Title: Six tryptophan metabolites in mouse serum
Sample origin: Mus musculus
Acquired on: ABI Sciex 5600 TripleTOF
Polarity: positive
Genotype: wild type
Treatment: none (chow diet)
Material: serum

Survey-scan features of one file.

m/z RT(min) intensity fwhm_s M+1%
871.5925 18.22 1.6e3 13 -
814.5683 18.22 1.5e3 26 -
357.2987 18.30 1.9e3 16 -
501.3736 18.35 1.6e3 28 -
457.3462 18.39 2.0e3 28 -
774.5569 18.39 1.5e3 104 -
770.5699 18.43 1.4e3 16 -
431.7449 18.48 1.5e3 54 73
791.5638 18.52 3.3e3 73 -
552.3988 18.56 1.4e4 10 27
822.5364 18.56 1.4e3 28 -
815.6947 18.61 1.9e3 26 -
479.3272 18.61 1.6e3 47 -
840.2773 18.74 2.7e3 70 -
478.3262 18.78 3.9e3 52 -
818.5843 18.78 2.5e3 31 -
664.4529 18.78 2.1e3 23 -
890.7593 18.78 1.6e3 41 -
881.4758 18.78 1.4e3 18 -
800.5172 18.82 1.5e3 16 -
767.5600 18.86 3.5e3 26 -
422.7593 18.86 1.8e3 49 -
756.1509 18.86 1.8e3 28 -
758.5648 18.91 4.4e5 70 -
806.5646 18.91 1.8e5 70 54
357.2978 18.91 1.8e4 10 24
785.5825 18.91 1.7e4 70 -
339.2877 18.91 6.3e3 13 26
379.2802 18.91 3.8e3 13 21
814.7973 18.91 2.7e3 26 -
804.0043 18.91 2.5e3 18 -
835.5869 18.91 2.3e3 41 -
265.2511 18.91 2.0e3 13 -
603.2895 18.91 1.9e3 28 -
841.3351 18.91 1.9e3 67 -
823.5333 18.91 1.6e3 16 -
860.4905 18.91 1.4e3 21 -
757.1461 18.95 2.3e3 21 -
796.5173 18.95 1.4e3 16 -
578.4136 18.99 2.5e3 10 40
407.7456 18.99 2.0e3 49 -
399.2608 18.99 2.0e3 36 -
756.1630 18.99 1.8e3 21 -
870.5454 18.99 1.7e3 16 -
846.5356 18.99 1.6e3 21 -
801.5396 18.99 1.6e3 28 92
423.2609 19.04 1.6e3 39 -
730.5336 19.08 2.8e3 34 -
767.5527 19.08 2.1e3 16 74
786.5215 19.08 1.6e3 13 -
759.5683 19.12 4.6e5 34 25
398.7603 19.12 3.5e3 31 -
408.3058 19.12 3.3e3 18 30
794.5624 19.12 3.1e3 28 -
781.0502 19.12 2.7e3 26 -
769.5549 19.12 2.3e3 31 -
794.0564 19.12 1.8e3 18 -
431.3813 19.12 1.8e3 10 -
643.2825 19.21 2.1e3 16 -
880.4740 19.21 1.8e3 18 -
